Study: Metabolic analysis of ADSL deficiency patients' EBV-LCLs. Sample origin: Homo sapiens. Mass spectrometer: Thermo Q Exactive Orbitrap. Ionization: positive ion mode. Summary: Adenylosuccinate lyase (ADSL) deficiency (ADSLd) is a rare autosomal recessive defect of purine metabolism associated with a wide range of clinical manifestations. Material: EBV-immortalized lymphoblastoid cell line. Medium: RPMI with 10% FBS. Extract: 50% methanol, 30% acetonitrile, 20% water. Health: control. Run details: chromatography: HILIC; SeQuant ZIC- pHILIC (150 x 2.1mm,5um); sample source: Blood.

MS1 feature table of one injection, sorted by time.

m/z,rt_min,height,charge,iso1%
126.074,7.54,2.6e5,-,-
200.173,7.54,2.1e5,-,-
439.382,7.54,1.2e5,-,-
162.120,7.57,6.7e5,-,-
161.092,7.57,2.6e5,-,-
350.326,7.57,2.0e5,-,-
162.168,7.57,1.8e5,-,-
185.129,7.57,1.6e5,-,-
203.015,7.57,1.3e5,-,-
101.074,7.57,9.0e4,-,-
162.134,7.59,3.0e5,-,-
164.119,7.59,1.6e5,-,-
162.076,7.59,1.2e5,-,-
372.186,7.59,1.0e5,-,-
103.039,7.59,8.0e4,-,-
139.050,7.61,2.0e5,-,-
144.066,7.63,1.3e5,-,-
146.109,7.63,1.0e5,-,-
212.128,7.63,8.3e4,-,-
364.342,7.65,1.5e5,-,-
684.201,7.65,8.4e4,-,-
162.092,7.67,2.4e5,-,-
225.135,7.69,3.3e5,-,-
168.123,7.69,1.3e5,-,-
146.099,7.69,8.2e4,-,-
221.138,7.71,9.6e4,-,-
139.050,7.73,1.4e5,-,-
191.128,7.73,1.0e5,-,-
279.101,7.73,9.5e4,-,-
241.155,7.75,6.9e5,-,-
438.379,7.75,3.6e5,-,-
394.353,7.75,3.2e5,-,-
332.185,7.75,3.0e5,-,-
98.984,7.75,2.9e5,-,-
215.175,7.75,2.6e5,-,-
252.144,7.75,2.0e5,-,-
250.988,7.75,1.3e5,-,-
180.102,7.75,1.2e5,-,-
128.107,7.75,1.1e5,-,-
147.115,7.75,1.0e5,-,-
